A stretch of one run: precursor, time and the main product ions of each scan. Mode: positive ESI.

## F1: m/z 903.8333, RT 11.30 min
MZ = [901.577,900.583,702.856,634.876,624.293,623.278,591.250,566.899,539.244,430.911,362.924,294.932,226.948,159.968];
intensity = [17,14,23,22,16,14,20,22,15,16,27,12,100,12];

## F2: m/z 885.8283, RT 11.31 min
MZ = [883.573,858.556,610.284,608.286,607.290,606.282,563.296,562.238,535.247,534.257,533.250,438.506,378.213,226.950];
intensity = [10,10,11,38,100,27,11,10,10,9,54,9,9,22];

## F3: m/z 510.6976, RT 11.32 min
MZ = [508.578,493.554,492.550,442.302,376.937,373.157,366.410,352.176,338.381,286.310,254.279,226.949,184.890,135.074];
intensity = [100,8,13,7,8,8,9,9,7,14,10,12,7,7];

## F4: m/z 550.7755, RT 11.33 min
MZ = [548.344,547.354,515.273,498.278,497.340,497.277,495.944,441.217,307.104,299.344,277.159,269.791,254.289,249.143];
intensity = [4,3,4,35,6,100,4,10,5,4,3,3,4,3];

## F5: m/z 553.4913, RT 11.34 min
MZ = [551.628,551.422,551.368,550.628,548.862,498.282,497.280,441.216,385.154,352.904,318.364,307.836,282.314,147.997];
intensity = [27,8,15,18,8,24,100,12,7,11,7,7,10,7];

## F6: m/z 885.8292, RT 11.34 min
MZ = [881.583,612.286,609.310,609.277,608.300,607.294,606.279,579.260,534.257,533.252,362.933,280.992,226.949,158.963];
intensity = [10,9,15,11,30,100,66,17,19,75,16,15,48,12];

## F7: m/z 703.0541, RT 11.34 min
MZ = [700.426,699.000,669.975,669.466,601.711,566.889,498.899,430.915,426.362,362.928,230.926,227.953,226.950,158.963];
intensity = [10,15,14,15,12,20,17,100,9,27,9,10,90,46];

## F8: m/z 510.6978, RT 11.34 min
MZ = [508.581,508.381,507.305,492.555,470.331,469.345,456.849,440.163,411.255,371.917,282.315,254.281,241.263,214.116];
intensity = [100,7,12,10,6,15,7,9,9,7,6,18,7,7];

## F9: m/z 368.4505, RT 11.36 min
MZ = [328.346,327.381,327.343,326.341,309.332,308.326,302.212,283.317,282.314,266.159,257.836,254.762,252.875,184.887];
intensity = [4,5,9,48,10,25,4,11,100,4,4,4,5,4];

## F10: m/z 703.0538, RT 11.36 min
MZ = [699.587,669.958,669.462,567.886,566.885,498.903,432.917,430.913,362.927,294.936,228.963,226.949,158.964,96.092];
intensity = [15,18,22,13,11,21,12,100,29,18,16,72,27,11];

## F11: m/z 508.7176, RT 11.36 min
MZ = [493.550,492.543,469.324,466.199,439.141,371.155,318.789,271.326,255.286,254.277,226.963,224.900,184.887,173.124];
intensity = [63,65,68,61,88,62,61,66,63,62,61,71,100,73];

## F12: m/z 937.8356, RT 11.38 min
MZ = [935.550,660.280,659.281,615.237,614.241,613.241,580.263,579.263,539.231,538.226,537.223,534.258,362.923,226.946];
intensity = [46,19,42,10,15,54,8,9,14,35,100,7,12,14];

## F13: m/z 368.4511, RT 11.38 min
MZ = [366.371,361.872,329.107,327.345,326.340,312.320,308.328,301.206,283.316,282.313,235.126,207.213,194.093,135.056];
intensity = [30,14,13,50,100,13,33,14,44,87,13,14,15,15];

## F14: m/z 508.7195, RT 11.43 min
MZ = [506.329,505.339,492.553,469.324,441.298,435.307,371.157,259.282,256.265,255.296,254.213,254.146,211.234,158.830];
intensity = [58,60,81,94,91,55,100,58,87,58,56,58,73,59];

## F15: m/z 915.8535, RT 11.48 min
MZ = [869.557,639.281,638.297,637.297,592.258,591.257,580.260,579.258,577.280,565.242,559.231,551.259,532.238,531.238];
intensity = [16,37,17,33,22,100,18,28,42,17,23,15,15,27];

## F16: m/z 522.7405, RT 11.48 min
MZ = [520.573,520.490,519.696,464.517,458.093,438.361,424.392,412.789,388.840,320.859,271.311,270.314,226.947,184.885];
intensity = [49,43,32,42,35,37,34,35,76,100,32,74,42,35];

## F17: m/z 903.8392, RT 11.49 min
MZ = [901.576,838.840,770.864,702.860,634.875,625.305,591.255,581.279,539.240,521.253,498.885,430.905,362.923,226.951];
intensity = [27,15,16,24,18,20,23,16,30,15,18,21,40,100];

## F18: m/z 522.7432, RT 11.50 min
MZ = [520.576,520.489,519.363,465.516,455.306,452.284,388.853,364.140,331.853,320.867,317.902,270.315,184.891,165.131];
intensity = [100,55,88,41,43,43,64,36,33,62,40,69,39,36];

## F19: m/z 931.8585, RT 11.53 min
MZ = [885.551,659.283,654.301,653.294,613.239,607.251,593.277,566.247,565.243,537.226,534.252,522.263,504.249,503.242];
intensity = [32,67,36,91,50,46,100,34,70,92,35,32,40,56];

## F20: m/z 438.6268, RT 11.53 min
MZ = [436.940,436.374,373.152,371.167,362.933,329.248,312.989,300.792,298.354,270.318,224.268,191.830,168.964,128.921];
intensity = [43,50,63,100,58,50,47,46,68,50,47,60,45,44];

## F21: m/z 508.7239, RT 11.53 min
MZ = [506.399,505.402,503.282,471.809,470.655,394.040,371.159,282.314,271.310,256.297,255.287,254.278,252.284,242.280];
intensity = [71,72,48,58,43,48,100,43,49,54,46,74,56,45];

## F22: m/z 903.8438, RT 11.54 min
MZ = [770.849,634.871,625.301,591.263,566.890,563.266,559.232,539.238,498.898,430.911,362.926,294.935,226.949,158.964];
intensity = [34,18,21,20,22,18,17,40,19,47,46,17,100,32];

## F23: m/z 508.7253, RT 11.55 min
MZ = [506.532,505.395,503.946,493.561,462.338,450.359,442.153,354.097,300.129,269.300,254.282,226.946,158.965,128.154];
intensity = [73,100,54,56,57,56,56,71,56,62,65,56,63,65];

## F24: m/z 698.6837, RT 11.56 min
MZ = [697.007,687.478,669.462,664.431,634.884,566.891,525.379,499.901,498.893,430.910,362.926,360.884,226.951,158.963];
intensity = [9,12,10,12,10,21,10,9,15,51,20,10,100,21];

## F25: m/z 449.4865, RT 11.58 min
MZ = [447.329,447.273,446.444,446.091,385.284,337.231,243.936,226.951,184.888,178.986,175.030,169.043,159.968,137.101];
intensity = [68,53,43,56,46,42,63,100,44,81,46,71,43,43];

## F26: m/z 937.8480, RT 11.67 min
MZ = [933.597,661.291,660.286,659.285,634.880,614.242,613.243,582.218,581.214,539.230,538.227,537.225,362.927,226.952];
intensity = [17,11,50,90,9,16,55,11,17,11,33,100,12,11];

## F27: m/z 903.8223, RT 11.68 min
MZ = [901.578,702.864,634.878,625.274,624.288,608.254,607.253,566.250,565.241,538.259,537.250,362.928,226.950,158.963];
intensity = [21,19,16,23,19,22,20,16,22,31,21,36,100,35];

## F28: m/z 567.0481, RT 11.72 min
MZ = [522.555,520.587,430.912,362.924,294.934,272.199,270.317,244.939,242.290,226.948,158.962,136.050,91.123,90.978];
intensity = [11,11,50,100,35,13,11,12,10,99,46,11,11,12];

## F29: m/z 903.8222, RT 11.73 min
MZ = [770.841,702.871,634.872,626.266,625.271,591.254,566.269,565.242,563.255,540.245,539.248,538.252,362.924,226.948];
intensity = [39,22,19,36,58,19,18,22,20,20,45,46,20,100];

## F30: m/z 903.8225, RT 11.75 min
MZ = [634.877,625.267,591.255,566.249,565.245,539.241,538.253,537.245,522.253,503.240,498.899,430.910,362.928,226.949];
intensity = [24,55,25,16,35,16,38,32,18,20,24,25,29,100];

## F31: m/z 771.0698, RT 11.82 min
MZ = [768.638,703.191,635.184,567.159,499.142,432.131,431.119,363.100,349.374,295.079,228.062,227.059,159.063,159.039];
intensity = [13,13,33,58,84,16,70,39,12,12,29,100,12,53];

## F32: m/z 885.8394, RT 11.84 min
MZ = [884.021,857.962,610.566,608.586,607.583,606.575,559.495,551.522,534.511,533.508,531.485,431.120,227.058,159.036];
intensity = [22,27,19,31,100,39,17,21,23,62,20,28,44,23];

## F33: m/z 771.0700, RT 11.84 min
MZ = [769.192,712.178,703.206,635.182,567.162,499.137,431.123,363.105,295.305,227.110,227.059,159.041,123.930,106.115];
intensity = [12,13,24,22,39,77,29,49,10,10,100,33,10,11];

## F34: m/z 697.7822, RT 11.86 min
MZ = [694.781,632.842,443.542,434.745,431.119,429.503,423.082,369.439,363.103,295.087,227.060,191.234,159.039,105.049];
intensity = [35,19,18,21,56,18,20,19,29,19,100,20,54,25];

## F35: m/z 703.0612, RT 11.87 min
MZ = [699.326,681.465,635.177,567.163,499.145,431.122,363.103,295.078,229.067,227.059,217.029,164.014,159.039,138.123];
intensity = [23,10,14,33,30,100,18,18,9,66,9,9,39,11];

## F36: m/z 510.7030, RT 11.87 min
MZ = [508.823,508.567,508.050,507.531,446.998,439.377,379.070,285.988,257.083,254.273,253.001,243.230,196.068,120.922];
intensity = [100,7,7,7,7,8,7,7,8,7,7,8,7,7];

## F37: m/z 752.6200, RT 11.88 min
MZ = [749.222,728.283,713.739,712.723,711.724,710.728,709.720,709.382,695.680,694.688,521.454,364.107,353.247,227.057];
intensity = [12,8,8,28,74,73,100,8,8,9,10,10,7,11];

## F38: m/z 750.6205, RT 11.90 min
MZ = [748.206,747.211,713.718,712.727,711.719,710.727,709.718,693.688,494.796,457.069,363.120,343.355,227.062,217.029];
intensity = [22,20,7,42,68,56,100,7,6,6,6,6,8,6];

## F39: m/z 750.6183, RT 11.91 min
MZ = [748.209,747.206,747.012,714.756,713.723,712.720,711.720,710.722,709.721,693.676,653.619,363.105,227.059,159.037];
intensity = [8,14,3,3,8,25,57,54,100,4,3,4,6,3];

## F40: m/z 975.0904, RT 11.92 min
MZ = [880.873,839.244,777.927,771.223,703.202,669.180,510.984,438.734,431.124,363.099,295.078,228.060,227.060,159.039];
intensity = [11,36,11,19,29,12,11,11,25,67,17,13,100,21];

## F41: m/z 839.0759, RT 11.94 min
MZ = [835.991,704.214,703.203,635.185,568.170,567.161,499.142,431.120,421.084,364.105,363.100,228.066,227.060,159.040];
intensity = [17,15,85,22,16,90,20,50,13,12,71,12,100,18];

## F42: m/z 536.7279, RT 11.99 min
MZ = [534.845,534.821,533.627,533.574,533.116,371.343,321.275,268.099,238.269,227.058,217.022,159.040,146.191,95.131];
intensity = [100,77,77,91,61,70,70,80,69,86,82,73,80,65];

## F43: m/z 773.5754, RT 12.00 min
MZ = [771.855,635.181,567.161,500.131,499.139,474.289,473.299,431.115,417.209,363.097,301.970,228.062,227.060,159.040];
intensity = [21,26,25,10,43,12,30,36,24,31,10,18,100,31];

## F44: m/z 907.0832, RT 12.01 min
MZ = [904.999,771.217,635.180,625.561,607.544,567.166,566.510,539.504,537.502,431.119,363.102,295.079,227.060,159.040];
intensity = [24,35,25,44,17,20,17,28,16,21,18,22,100,26];

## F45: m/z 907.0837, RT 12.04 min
MZ = [904.788,903.777,771.040,703.030,635.026,626.435,567.017,565.373,539.384,431.018,363.012,266.028,227.003,159.002];
intensity = [31,41,29,22,43,13,18,18,15,27,44,16,100,17];

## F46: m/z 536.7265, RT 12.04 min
MZ = [534.714,520.723,493.671,492.658,489.912,487.937,453.888,416.901,380.389,330.915,272.130,266.321,256.322,153.169];
intensity = [85,73,100,97,70,77,98,64,64,64,71,79,77,65];

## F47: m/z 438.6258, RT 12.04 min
MZ = [436.413,435.304,387.298,371.254,228.289,218.965,216.976,186.933];
intensity = [38,36,42,100,40,36,33,39];

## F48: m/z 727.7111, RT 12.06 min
MZ = [725.669,725.538,687.441,686.439,685.434,663.516,592.815,446.914,430.932,430.904,429.689,304.893,244.274,226.952];
intensity = [18,15,29,64,100,13,13,13,17,17,13,13,14,29];

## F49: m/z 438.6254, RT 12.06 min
MZ = [436.996,436.188,394.947,373.158,371.163,242.285,226.950,214.248,149.031,128.141];
intensity = [54,46,39,39,100,32,51,47,55,45];

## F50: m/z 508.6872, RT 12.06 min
MZ = [505.353,439.151,425.184,372.896,371.175,326.356,284.293,270.314,257.259,256.263,226.951,184.892,158.964,135.048];
intensity = [100,96,58,68,58,58,97,62,61,86,97,60,83,68];

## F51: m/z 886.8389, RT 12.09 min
MZ = [869.575,857.555,612.290,611.285,610.274,608.295,607.299,606.279,578.259,537.249,533.246,362.917,226.952,158.964];
intensity = [27,35,29,75,25,25,37,30,20,21,30,39,100,29];

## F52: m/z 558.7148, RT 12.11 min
MZ = [556.541,556.351,556.302,430.907,425.147,420.884,362.928,353.025,352.894,270.983,226.952,216.926,215.994,135.055];
intensity = [60,75,65,47,47,100,45,40,43,38,79,50,40,44];

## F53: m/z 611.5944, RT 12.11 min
MZ = [609.692,609.430,592.859,590.400,520.569,510.560,457.263,284.265,282.316,231.210,226.954,200.948,158.959,82.033];
intensity = [60,77,60,89,100,81,60,71,97,62,100,60,62,62];

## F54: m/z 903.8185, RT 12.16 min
MZ = [901.578,770.847,702.869,634.877,625.262,623.291,566.886,563.263,531.249,498.894,430.913,362.926,226.950,158.963];
intensity = [19,16,19,13,15,12,24,15,12,11,17,22,100,12];

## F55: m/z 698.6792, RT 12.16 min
MZ = [652.437,634.875,628.403,586.453,567.894,566.889,527.881,498.907,495.569,430.912,362.926,226.949,159.183,158.962];
intensity = [9,25,9,8,9,12,8,25,8,29,13,100,8,9];

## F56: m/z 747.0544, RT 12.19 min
MZ = [745.548,744.834,711.378,710.383,709.380,694.363,693.353,653.321,521.227,474.931,430.923,227.965,226.951,214.155];
intensity = [3,4,27,37,100,3,6,4,3,3,3,4,3,3];

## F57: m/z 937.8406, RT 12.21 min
MZ = [935.784,934.834,933.829,694.458,693.461,660.448,659.446,613.392,608.407,595.427,566.385,537.358,504.370,503.367];
intensity = [49,53,75,22,22,52,100,23,27,20,39,60,40,75];

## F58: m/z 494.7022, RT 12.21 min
MZ = [491.518,491.165,471.500,449.896,449.335,433.318,405.750,396.463,384.898,363.013,357.229,227.003,217.131,159.001];
intensity = [11,12,13,12,11,14,14,13,15,27,12,100,14,31];

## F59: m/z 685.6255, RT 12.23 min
MZ = [683.985,683.594,601.332,584.136,420.983,411.127,392.987,363.012,315.835,244.009,235.189,227.008,159.006,123.076];
intensity = [50,100,44,47,46,49,45,59,50,58,44,84,77,51];

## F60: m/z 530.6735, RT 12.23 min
MZ = [528.680,527.742,526.942,516.613,488.592,477.052,416.483,363.009,325.144,309.350,291.022,227.006,207.042,159.001];
intensity = [65,13,15,15,13,17,20,18,15,13,16,100,14,52];

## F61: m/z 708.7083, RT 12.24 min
MZ = [706.685,706.649,664.615,663.611,607.538,552.464,551.460,496.400,495.384,440.313,439.312,402.030,371.258,227.005];
intensity = [16,13,30,69,26,26,61,31,100,14,29,12,16,21];

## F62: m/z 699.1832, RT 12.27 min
MZ = [697.581,697.371,696.627,696.515,690.619,634.880,566.889,498.904,430.914,401.317,362.922,328.882,226.949,158.960];
intensity = [10,11,12,10,11,16,43,16,74,9,15,9,100,22];

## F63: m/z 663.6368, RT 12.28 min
MZ = [661.445,607.389,551.327,496.266,495.268,440.203,439.200,430.910,383.178,383.142,362.921,343.967,311.289,226.949];
intensity = [16,20,15,29,100,35,56,15,9,20,26,9,9,21];

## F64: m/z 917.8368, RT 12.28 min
MZ = [915.600,640.285,639.288,637.299,607.252,592.265,591.262,580.264,579.264,577.277,559.233,552.274,521.254,503.239];
intensity = [100,18,23,47,21,23,62,20,29,22,18,19,22,18];

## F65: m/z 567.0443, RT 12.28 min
MZ = [564.571,525.412,430.910,363.940,362.925,294.938,277.006,263.122,256.183,235.203,228.956,226.949,215.188,158.962];
intensity = [10,10,28,20,59,21,8,9,9,12,14,100,10,38];

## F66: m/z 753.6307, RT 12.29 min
MZ = [712.390,711.382,710.381,709.382,693.340,687.446,686.436,685.438,632.445,608.892,430.917,384.207,226.946,94.065];
intensity = [14,26,12,31,4,8,41,100,4,4,5,4,8,5];

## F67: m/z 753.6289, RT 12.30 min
MZ = [750.694,713.566,712.564,711.556,710.559,709.560,695.520,693.546,688.615,687.614,686.612,685.607,465.327,227.006];
intensity = [7,6,8,25,23,23,6,5,8,11,40,100,6,14];

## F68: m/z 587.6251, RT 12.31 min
MZ = [585.513,568.727,556.487,555.970,553.507,509.536,440.414,427.742,288.250,281.970,188.201,184.160,159.008,135.150];
intensity = [100,49,53,61,54,62,48,62,60,51,51,56,54,52];

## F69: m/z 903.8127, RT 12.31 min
MZ = [901.811,885.778,825.729,771.039,703.040,592.411,591.402,567.030,499.024,431.017,363.016,295.016,241.235,227.006];
intensity = [16,26,18,37,24,20,19,23,20,29,36,30,19,100];

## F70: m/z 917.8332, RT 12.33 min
MZ = [916.055,886.000,640.600,639.598,637.615,592.556,591.553,580.550,579.547,578.570,577.564,565.526,531.500,227.064];
intensity = [100,38,47,46,52,54,74,39,70,40,41,65,35,38];

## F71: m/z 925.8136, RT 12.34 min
MZ = [885.989,799.945,653.620,607.554,606.546,594.574,593.568,566.565,565.523,537.488,521.509,503.493,263.254,227.060];
intensity = [43,18,83,44,21,13,83,19,100,12,28,31,15,12];

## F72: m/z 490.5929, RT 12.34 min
MZ = [489.086,488.586,457.492,448.853,447.353,421.150,414.470,373.779,353.079,235.848,227.090,227.061,217.033,179.082];
intensity = [54,46,54,41,41,42,45,51,49,48,43,100,78,47];

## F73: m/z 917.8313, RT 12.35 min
MZ = [916.045,640.601,639.592,638.613,607.550,591.547,580.546,579.544,577.562,566.518,565.518,549.507,531.495,503.492];
intensity = [100,18,31,22,23,50,30,30,25,13,16,13,15,14];

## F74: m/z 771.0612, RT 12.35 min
MZ = [690.803,641.726,635.186,567.168,499.143,431.126,367.081,363.100,295.082,229.064,227.062,219.036,159.042,108.134];
intensity = [9,9,13,41,52,48,8,26,10,9,100,9,26,19];

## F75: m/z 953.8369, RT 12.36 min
MZ = [685.781,675.610,657.590,631.603,631.549,630.553,629.542,587.506,570.499,567.514,514.487,363.108,291.320,227.062];
intensity = [17,28,14,21,23,73,100,15,13,16,22,36,14,22];

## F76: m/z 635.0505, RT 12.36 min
MZ = [632.846,632.756,569.624,567.159,499.150,431.127,427.191,364.106,363.101,295.080,228.065,227.061,159.073,159.039];
intensity = [11,13,11,21,9,67,9,15,87,12,12,100,10,44];

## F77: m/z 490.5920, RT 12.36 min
MZ = [489.065,425.407,425.341,403.495,375.692,357.433,357.301,325.731,229.069,227.061,217.191,217.028,205.182,173.136];
intensity = [39,43,40,43,44,42,44,51,51,82,44,100,38,37];

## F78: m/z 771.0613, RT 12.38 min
MZ = [703.226,687.886,635.182,567.162,499.145,431.123,363.097,295.081,235.254,229.076,227.061,195.105,159.039,156.991];
intensity = [9,7,10,12,27,19,22,8,6,6,100,7,24,7];

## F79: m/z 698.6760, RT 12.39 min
MZ = [696.868,695.811,635.199,631.831,568.160,567.163,499.144,431.231,431.123,363.097,295.082,228.060,227.061,159.040];
intensity = [6,6,11,8,8,30,23,7,77,15,14,6,100,17];

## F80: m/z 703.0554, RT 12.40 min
MZ = [699.830,635.203,567.163,566.628,499.144,495.496,432.125,431.123,365.404,363.100,295.079,233.282,227.060,159.040];
intensity = [7,8,36,6,25,8,19,100,7,37,9,7,71,53];

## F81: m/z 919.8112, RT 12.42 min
MZ = [918.025,917.047,916.042,832.962,677.623,639.590,607.546,592.549,591.545,580.539,579.542,565.520,537.490,227.058];
intensity = [100,33,24,15,17,21,18,20,58,17,18,19,16,16];

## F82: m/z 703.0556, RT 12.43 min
MZ = [699.833,699.344,659.227,568.162,567.161,499.137,433.130,432.120,431.121,363.102,295.080,228.066,227.060,159.040];
intensity = [14,7,8,12,15,23,12,15,78,28,10,7,100,37];

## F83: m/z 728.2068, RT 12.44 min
MZ = [725.945,688.767,687.777,686.773,685.768,660.546,630.919,431.110,301.138,249.044,234.268,228.067,227.058,159.039];
intensity = [5,4,13,56,100,4,4,4,4,5,4,6,16,4];

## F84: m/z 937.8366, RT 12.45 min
MZ = [935.058,934.056,660.610,659.605,614.546,613.540,609.559,608.547,607.553,595.572,567.526,537.485,503.494,227.061];
intensity = [36,100,42,62,30,29,20,27,20,31,40,70,20,37];

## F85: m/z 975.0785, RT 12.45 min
MZ = [907.277,840.262,839.255,771.228,703.206,567.169,499.143,494.804,466.761,431.117,363.101,295.080,227.060,159.040];
intensity = [23,14,14,28,38,23,17,13,18,34,38,17,100,33];

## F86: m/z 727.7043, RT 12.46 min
MZ = [725.979,725.845,688.782,687.782,686.771,685.769,661.114,617.632,431.120,415.331,321.025,227.060,216.771,135.096];
intensity = [6,4,6,8,44,100,4,4,4,4,4,6,4,4];

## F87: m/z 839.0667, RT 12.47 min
MZ = [771.215,704.224,703.204,635.179,567.164,499.138,432.124,431.122,363.103,295.078,228.066,227.062,219.033,159.038];
intensity = [8,10,27,25,31,15,8,39,27,15,10,100,9,10];

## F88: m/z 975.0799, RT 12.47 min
MZ = [839.247,771.219,704.203,703.212,567.161,495.808,494.805,467.767,466.763,431.121,363.101,295.079,227.061,159.038];
intensity = [17,21,18,47,30,19,50,17,18,35,69,31,100,25];

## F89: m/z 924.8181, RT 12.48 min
MZ = [922.009,921.009,885.998,871.996,653.610,625.526,607.555,594.570,593.561,592.555,565.518,537.489,521.512,227.061];
intensity = [65,71,44,39,66,39,60,40,96,75,100,66,47,67];

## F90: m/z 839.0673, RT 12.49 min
MZ = [771.231,703.203,637.201,635.185,568.162,567.160,566.528,559.495,499.142,431.119,363.099,295.078,227.060,159.042];
intensity = [21,56,7,28,12,63,6,7,13,21,31,14,100,8];

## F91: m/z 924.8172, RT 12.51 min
MZ = [922.456,922.009,921.008,653.611,613.537,593.561,592.547,591.548,566.555,565.525,547.496,537.488,431.127,227.059];
intensity = [35,39,26,27,29,100,36,32,25,25,28,28,25,84];

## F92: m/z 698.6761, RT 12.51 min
MZ = [696.997,635.191,567.162,531.100,499.141,431.124,421.082,387.131,363.102,295.077,228.064,227.061,171.802,159.039];
intensity = [11,21,51,9,25,41,10,9,10,16,9,100,11,21];

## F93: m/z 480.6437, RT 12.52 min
MZ = [478.333,445.168,442.532,434.103,286.328,279.003,229.289,228.290,220.890,165.171,159.004,155.148];
intensity = [80,100,80,87,89,71,82,87,64,95,69,96];

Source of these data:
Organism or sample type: Cyanobacteria
MS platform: maXis
Preparation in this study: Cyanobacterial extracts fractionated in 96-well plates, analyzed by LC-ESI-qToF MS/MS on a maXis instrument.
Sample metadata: method: LC-ESI-qToF MS/MS, maXis
Project: Cyanobacteria
